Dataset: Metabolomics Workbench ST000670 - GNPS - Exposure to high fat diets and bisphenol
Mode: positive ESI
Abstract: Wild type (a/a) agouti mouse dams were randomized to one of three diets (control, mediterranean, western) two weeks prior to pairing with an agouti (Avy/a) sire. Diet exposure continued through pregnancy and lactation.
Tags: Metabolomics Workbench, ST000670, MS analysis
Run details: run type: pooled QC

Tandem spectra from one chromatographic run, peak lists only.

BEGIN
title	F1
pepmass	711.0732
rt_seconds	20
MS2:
338.0516 ... 100
336.0544 ... 47
444.0578 ... 35
340.0481 ... 32
446.0546 ... 25
499.0576 ... 17
497.0605 ... 17
285.0473 ... 15
391.0544 ... 14
711.0714 ... 13
177.0433 ... 12
283.0505 ... 10
442.0608 ... 8
179.0403 ... 8
END

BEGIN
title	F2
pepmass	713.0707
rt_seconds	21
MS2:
338.0512 ... 100
340.0480 ... 79
446.0540 ... 41
336.0539 ... 32
444.0573 ... 23
499.0571 ... 22
713.0685 ... 19
285.0470 ... 18
448.0512 ... 16
342.0451 ... 15
179.0403 ... 15
177.0431 ... 14
393.0509 ... 14
501.0549 ... 12
END

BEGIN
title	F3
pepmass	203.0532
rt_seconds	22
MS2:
120.9657 ... 100
203.0536 ... 33
162.1126 ... 7
104.9918 ... 7
156.0399 ... 5
END

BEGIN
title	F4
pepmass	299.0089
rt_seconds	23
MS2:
135.0026 ... 100
299.0059 ... 32
116.8913 ... 11
186.9972 ... 9
130.9377 ... 7
166.9516 ... 6
222.9881 ... 5
202.9693 ... 4
END

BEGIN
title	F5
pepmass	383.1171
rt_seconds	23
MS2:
136.9401 ... 100
300.9468 ... 80
218.9433 ... 60
284.9727 ... 49
202.9692 ... 32
120.9661 ... 8
268.9986 ... 5
END

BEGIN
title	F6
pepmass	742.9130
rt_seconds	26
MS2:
742.9111 ... 100
316.9207 ... 86
562.9322 ... 70
300.9452 ... 69
136.9396 ... 61
644.9431 ... 55
464.9498 ... 55
480.9254 ... 55
234.9177 ... 47
218.9421 ... 35
578.9048 ... 32
398.9221 ... 28
332.8983 ... 27
660.9155 ... 25
END

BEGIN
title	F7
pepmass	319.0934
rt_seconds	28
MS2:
319.0948 ... 100
138.9379 ... 26
136.9395 ... 25
218.9422 ... 18
295.0138 ... 13
300.9484 ... 10
301.1168 ... 6
301.1634 ... 5
220.9395 ... 5
289.1448 ... 4
301.2028 ... 3
295.1272 ... 3
176.8780 ... 3
236.9158 ... 3
END

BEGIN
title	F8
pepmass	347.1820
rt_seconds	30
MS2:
347.1855 ... 100
303.0300 ... 10
264.9851 ... 9
172.0143 ... 7
136.9403 ... 6
235.1505 ... 6
175.1465 ... 5
166.9447 ... 4
121.0623 ... 3
62.9844 ... 1
END

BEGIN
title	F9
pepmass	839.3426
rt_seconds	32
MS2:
453.1691 ... 100
425.1378 ... 59
839.3447 ... 14
END

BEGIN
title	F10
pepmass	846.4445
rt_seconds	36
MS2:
415.2105 ... 100
432.2373 ... 45
846.4415 ... 26
119.0855 ... 14
281.1383 ... 11
135.0802 ... 5
END

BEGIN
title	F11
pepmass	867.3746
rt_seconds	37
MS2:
453.1660 ... 100
867.3684 ... 23
454.5555 ... 21
454.7218 ... 13
454.8806 ... 9
454.0576 ... 8
454.3805 ... 8
454.4103 ... 8
454.2442 ... 7
455.0569 ... 7
END

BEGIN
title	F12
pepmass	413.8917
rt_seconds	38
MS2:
397.2002 ... 100
119.0855 ... 20
143.0722 ... 7
209.0817 ... 7
379.2523 ... 7
156.0937 ... 4
397.2456 ... 4
END

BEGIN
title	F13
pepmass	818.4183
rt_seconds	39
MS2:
415.2124 ... 100
432.2379 ... 45
818.4222 ... 21
514.3155 ... 20
387.1892 ... 19
119.0851 ... 12
514.1826 ... 6
281.1394 ... 6
404.2091 ... 6
END

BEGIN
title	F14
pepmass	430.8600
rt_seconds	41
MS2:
415.2115 ... 100
119.0854 ... 45
133.0642 ... 31
297.1335 ... 17
135.0800 ... 12
279.1236 ... 6
414.1974 ... 5
395.2947 ... 5
END

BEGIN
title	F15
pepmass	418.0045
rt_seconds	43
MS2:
119.0854 ... 100
120.0890 ... 95
121.0918 ... 35
136.0851 ... 15
135.0794 ... 11
133.0643 ... 10
137.0863 ... 8
134.0682 ... 5
122.0960 ... 4
END

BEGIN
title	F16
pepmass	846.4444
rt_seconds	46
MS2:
415.2121 ... 100
432.2395 ... 29
846.4451 ... 13
119.0858 ... 8
281.1388 ... 5
END

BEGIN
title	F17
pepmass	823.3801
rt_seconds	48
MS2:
437.1941 ... 100
823.3792 ... 40
409.1748 ... 16
455.1681 ... 6
END

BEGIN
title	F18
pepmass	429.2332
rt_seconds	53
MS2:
429.2382 ... 100
313.1195 ... 59
119.0863 ... 55
133.0997 ... 50
369.1812 ... 49
318.9253 ... 21
208.9525 ... 14
98.9846 ... 11
59.0625 ... 10
133.0646 ... 7
175.0135 ... 6
135.0837 ... 6
149.0962 ... 6
257.0573 ... 5
END

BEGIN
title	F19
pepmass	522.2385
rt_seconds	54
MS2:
449.1497 ... 100
393.0863 ... 37
437.1940 ... 16
522.2377 ... 11
337.0236 ... 10
260.9923 ... 4
END

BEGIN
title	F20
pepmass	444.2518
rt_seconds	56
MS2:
444.2541 ... 100
442.2599 ... 38
343.1307 ... 27
399.1961 ... 26
119.0851 ... 17
427.2106 ... 10
397.2017 ... 9
287.0684 ... 5
59.0619 ... 3
175.0587 ... 3
133.0651 ... 3
263.1266 ... 2
235.1496 ... 2
279.1229 ... 2
END

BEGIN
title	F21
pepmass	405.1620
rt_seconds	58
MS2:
349.0954 ... 100
405.1631 ... 49
343.2234 ... 26
175.0146 ... 26
343.1280 ... 24
163.0736 ... 18
293.0302 ... 15
343.2984 ... 10
234.0650 ... 8
133.0628 ... 8
134.0678 ... 7
227.0455 ... 6
332.1367 ... 6
283.1678 ... 5
END

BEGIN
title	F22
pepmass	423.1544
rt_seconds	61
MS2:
415.2137 ... 100
423.1584 ... 70
407.1852 ... 23
281.1393 ... 13
135.0791 ... 12
398.2012 ... 11
343.1263 ... 11
264.1314 ... 9
407.1289 ... 8
133.0654 ... 8
399.1988 ... 7
119.0866 ... 7
406.1799 ... 6
263.1259 ... 5
END

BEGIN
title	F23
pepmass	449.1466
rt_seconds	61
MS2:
423.1580 ... 100
415.2116 ... 80
449.1510 ... 35
393.0817 ... 30
407.1832 ... 30
337.0233 ... 21
423.3412 ... 19
406.1584 ... 16
372.3094 ... 15
423.2342 ... 15
350.1048 ... 13
423.1968 ... 12
407.1330 ... 11
346.0169 ... 11
END

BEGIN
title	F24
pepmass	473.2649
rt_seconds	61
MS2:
473.2657 ... 100
59.0620 ... 62
423.1579 ... 18
449.1465 ... 10
415.2104 ... 10
393.0876 ... 7
407.1882 ... 7
337.0248 ... 6
449.1813 ... 4
398.2012 ... 3
406.1632 ... 3
449.2946 ... 3
423.3338 ... 3
END

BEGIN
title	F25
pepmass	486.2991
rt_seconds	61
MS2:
473.2651 ... 100
433.1786 ... 39
88.1133 ... 33
478.2360 ... 25
119.0841 ... 14
437.1844 ... 13
423.1643 ... 12
415.2162 ... 12
449.1451 ... 11
407.1384 ... 9
473.3466 ... 8
283.1949 ... 5
230.2437 ... 4
398.2088 ... 4
END

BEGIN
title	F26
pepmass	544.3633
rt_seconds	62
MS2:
544.3647 ... 100
473.2587 ... 96
88.1122 ... 57
486.3005 ... 48
478.2289 ... 20
415.2017 ... 16
433.1753 ... 15
471.1304 ... 14
473.3548 ... 10
486.2587 ... 9
486.3623 ... 9
469.2439 ... 9
449.1510 ... 9
423.1479 ... 9
END

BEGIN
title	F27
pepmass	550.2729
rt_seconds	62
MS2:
544.3623 ... 100
544.3317 ... 42
473.2679 ... 36
486.2829 ... 30
478.2404 ... 23
433.1729 ... 14
477.1896 ... 13
544.1754 ... 12
505.2368 ... 12
502.1318 ... 11
265.1094 ... 10
486.3228 ... 10
527.8910 ... 9
449.1502 ... 8
END

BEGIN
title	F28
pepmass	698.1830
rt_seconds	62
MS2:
656.1690 ... 100
698.1805 ... 41
566.3224 ... 22
521.1411 ... 11
594.1705 ... 9
184.0724 ... 5
626.1589 ... 4
612.1810 ... 4
END

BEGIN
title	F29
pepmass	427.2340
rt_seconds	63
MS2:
427.2337 ... 100
337.2159 ... 58
59.0619 ... 54
337.2507 ... 14
299.2539 ... 13
263.2382 ... 5
119.0857 ... 5
373.2231 ... 5
281.2508 ... 4
263.0070 ... 4
252.9791 ... 4
337.2427 ... 4
410.3192 ... 4
89.1182 ... 4
END

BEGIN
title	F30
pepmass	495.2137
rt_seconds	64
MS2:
184.0727 ... 100
495.2150 ... 62
416.2144 ... 51
185.0757 ... 23
477.3194 ... 14
433.2425 ... 12
125.0010 ... 7
433.1551 ... 5
427.2299 ... 4
END
